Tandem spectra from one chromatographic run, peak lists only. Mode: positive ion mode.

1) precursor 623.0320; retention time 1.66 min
masses: [623.0300,558.0198,541.0126,540.0098,477.9876,475.9935,455.9931,331.9613]
heights: [96,52,30,100,65,32,25,25]

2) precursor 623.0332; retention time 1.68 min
masses: [623.0335,558.0218,541.0129,540.0083,477.9943]
heights: [79,30,26,100,48]

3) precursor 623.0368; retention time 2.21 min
masses: [623.0347,540.0099,477.9919,455.9900,415.9688,331.9553,290.9331]
heights: [57,100,64,36,32,20,21]

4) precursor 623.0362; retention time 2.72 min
masses: [623.0330,558.0150,540.0074,477.9920,455.9891,413.9723,393.9723,289.9500]
heights: [100,30,92,40,31,26,21,20]

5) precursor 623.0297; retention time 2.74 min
masses: [623.0325,558.0062,540.0131,477.9963,476.0032,456.0072,331.9488]
heights: [100,27,73,53,46,34,32]

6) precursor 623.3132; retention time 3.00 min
masses: [558.0215,540.0072,331.9595,244.1258,127.0841]
heights: [51,100,37,47,43]

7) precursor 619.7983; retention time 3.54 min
masses: [558.0172,540.0070,477.9918,476.0005,455.9811,357.2202,187.1057,127.0882]
heights: [27,47,45,21,16,18,100,15]

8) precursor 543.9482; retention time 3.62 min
masses: [530.7771,530.2722,465.7589,457.2512,367.1970,358.6841,353.2010,345.1832,325.1982,272.1354,255.1096,226.1198,205.0966,189.0713,188.0692,159.0898,146.0567,132.0805,110.0672,101.0663,84.0419,70.0600]
heights: [27,31,16,16,27,22,16,21,25,24,35,19,25,15,100,24,31,14,33,16,29,32]

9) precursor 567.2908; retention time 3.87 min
masses: [283.1471,215.1389,177.1102,136.0736,133.0836,131.0660,129.1000,121.0802,120.0759,110.0666,93.0421,89.0558,87.0416]
heights: [12,13,28,21,80,7,8,7,20,16,6,100,7]

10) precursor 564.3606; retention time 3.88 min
masses: [547.3385,265.1689,221.1399,215.1384,177.1123,136.0732,134.0840,133.0830,129.1011,120.0767,110.0687,90.0570,89.0558,87.0389,86.0908,84.0756]
heights: [12,4,4,5,29,8,6,93,8,17,10,5,100,7,5,5]

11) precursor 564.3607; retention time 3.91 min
masses: [547.3278,279.1194,221.1352,178.1153,177.1118,136.0723,134.0887,133.0833,131.0664,120.0790,90.0583,89.0557,87.0383]
heights: [9,5,5,7,26,7,7,99,4,4,9,100,9]

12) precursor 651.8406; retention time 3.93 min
masses: [457.2390,386.2039,342.1299,271.1805,261.1542,258.1095,240.1332,226.1183,213.0861,201.1221,200.1393,187.0688,174.1320,173.1273,159.0739,147.1116,130.1013,130.0839,129.0992,86.0921,84.0761,70.0608]
heights: [10,10,19,7,8,17,19,7,24,26,14,12,7,64,8,8,10,10,100,18,42,10]

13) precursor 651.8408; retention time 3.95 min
masses: [457.2440,386.2053,355.1660,342.1292,258.1088,240.1357,226.1188,213.0884,209.0874,201.1250,200.1390,187.0696,185.0937,174.1328,173.1267,159.0744,130.0819,129.0993,111.0884,86.0931,84.0772,70.0593]
heights: [13,11,6,8,14,12,6,16,6,15,14,12,11,6,37,9,7,100,5,14,35,14]

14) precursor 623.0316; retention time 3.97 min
masses: [586.3222,470.2242,457.2423,386.2084,342.1325,258.1095,240.1333,227.0660,213.0879,201.1230,200.1376,187.0708,185.0931,173.1270,133.0586,129.1001,120.0794,87.0510,86.0922,84.0765,84.0399,70.0605]
heights: [9,13,17,10,25,11,17,15,28,25,24,11,16,72,42,100,14,10,19,42,10,12]

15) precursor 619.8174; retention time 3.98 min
masses: [586.3191,470.2263,457.2425,386.2049,342.1305,258.1092,244.0943,240.1346,227.0650,213.0864,201.1229,200.1385,187.0712,185.0925,173.1273,133.0581,130.1027,129.0996,120.0781,86.0923,84.0761,70.0596]
heights: [11,12,12,15,17,13,8,18,10,26,19,15,11,12,65,33,9,100,13,19,31,16]

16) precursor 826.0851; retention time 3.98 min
masses: [728.3950,700.4041,657.3462,586.3182,569.3014,471.2920,470.2236,457.2388,386.2030,357.2109,342.1295,329.1467,258.1115,240.1341,213.0887,201.1242,200.1374,173.1275,130.1044,129.0990,86.0916,84.0766]
heights: [16,7,8,10,6,16,13,13,6,7,19,9,21,23,11,22,30,53,7,100,13,18]

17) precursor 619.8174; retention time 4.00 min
masses: [528.2798,470.2233,457.2405,386.2056,342.1295,258.1098,240.1361,227.0667,213.0872,201.1243,200.1399,187.0698,185.0921,173.1271,133.0591,129.0998,120.0775,102.0511,87.0508,86.0918,84.0766,70.0608]
heights: [8,15,13,13,17,14,21,10,25,26,21,12,10,66,32,100,18,8,9,22,31,19]

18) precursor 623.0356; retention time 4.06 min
masses: [623.0419,558.0146,541.0078,540.0059,477.9940,475.9955,415.9761,413.9814,311.9514,129.0997]
heights: [78,54,44,100,64,45,37,45,40,60]

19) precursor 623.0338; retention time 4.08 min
masses: [623.0362,558.0152,540.0028,477.9934,455.9818,129.1004,120.0774]
heights: [72,62,100,75,35,71,34]

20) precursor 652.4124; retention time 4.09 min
masses: [635.3868,569.2994,503.2875,386.2097,342.1276,270.1133,261.1590,200.1411,177.1092,173.1262,133.0833,130.0903,130.0594,129.1001,120.0777,115.0807,89.0552,86.0907,84.0765,84.0399,70.0603]
heights: [10,10,12,11,22,11,19,12,42,25,100,9,9,50,56,10,63,14,22,11,13]

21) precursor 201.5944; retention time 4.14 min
masses: [193.0873,110.0917,98.0918,82.0641]
heights: [30,100,38,24]

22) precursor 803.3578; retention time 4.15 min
masses: [403.1874,402.1826,385.1724,384.1752]
heights: [14,100,4,21]

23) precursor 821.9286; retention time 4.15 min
masses: [798.3908,658.3351,528.2782,471.3037,457.2444,424.1665,386.2019,273.1740,272.1719,258.1168,254.1596,213.0904,200.1342,175.1174,173.1278,129.0994,84.0771]
heights: [6,6,7,7,6,10,7,11,100,8,7,7,6,9,14,19,7]

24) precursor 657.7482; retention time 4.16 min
masses: [515.2567,471.2893,470.2287,402.1847,386.2113,273.1752,272.1729,258.1069,255.1459,240.1311,226.1191,213.0861,201.1216,200.1346,185.0943,175.1189,173.1269,159.0745,129.0999,86.0927,84.0761,70.0616]
heights: [7,5,9,7,6,16,100,14,15,10,7,10,12,6,8,21,35,5,67,10,26,7]

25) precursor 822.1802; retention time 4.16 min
masses: [728.3959,699.3820,586.3184,497.3053,470.2343,457.2488,273.1758,272.1721,258.1094,255.1451,213.1700,213.0859,201.1185,200.1359,187.0703,175.1152,173.1260,130.1024,129.0998,102.0498,84.0757,70.0625]
heights: [5,4,6,4,5,6,13,100,6,10,4,5,9,6,5,10,12,5,37,4,17,5]

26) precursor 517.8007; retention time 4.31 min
masses: [499.3244,489.3275,398.2340,370.2473,361.2268,242.1521,228.1719,219.0950,201.1221,201.0857,177.1002,173.1271,157.1329,129.0996,121.0847,120.0781,103.0501,102.0501,90.0508,86.0925,84.0762,84.0398]
heights: [9,8,9,11,14,10,16,10,39,46,11,100,9,49,9,94,12,22,13,19,21,15]

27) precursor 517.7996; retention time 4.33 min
masses: [499.3242,370.2467,242.1501,231.1482,228.1701,228.1331,205.0972,201.1231,201.0861,185.1277,177.1016,174.1299,173.1272,155.0802,129.1002,121.0808,120.0778,102.0503,90.0509,86.0926,84.0761,84.0402]
heights: [17,10,13,8,11,7,8,37,37,11,16,10,90,7,56,15,100,27,21,20,31,24]

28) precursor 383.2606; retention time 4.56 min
masses: [346.2212,318.2334,304.7246,304.2142,300.2180,238.1808,225.1497,200.2017,198.1833,187.1537,186.1458,174.1432,158.1513,156.1358,127.0726,115.0717,113.0568,99.0762,97.0612,84.0488,83.0448,81.0651]
heights: [10,6,5,54,16,5,5,8,5,5,9,8,9,7,8,6,19,9,21,11,100,5]

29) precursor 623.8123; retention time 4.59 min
masses: [622.0307,558.0150,540.0051,475.9931,455.9746,159.1131,159.0895,136.0737,120.0764,102.0531]
heights: [100,5,26,6,5,8,5,8,6,6]

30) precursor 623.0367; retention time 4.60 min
masses: [558.0156,540.0070,477.9909,475.9941,265.1216,136.0748,129.0982,120.0782]
heights: [41,100,47,38,28,91,47,61]

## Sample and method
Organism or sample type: Homo sapiens
Acquired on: maXis
Study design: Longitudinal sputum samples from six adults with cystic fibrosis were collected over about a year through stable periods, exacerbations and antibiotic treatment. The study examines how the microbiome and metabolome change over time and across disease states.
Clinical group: cystic fibrosis
Material: sputum
Extract: ethyl acetate and methanol
Method: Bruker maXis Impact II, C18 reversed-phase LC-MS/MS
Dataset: Longitudinal CF Sputum Samples
Accession: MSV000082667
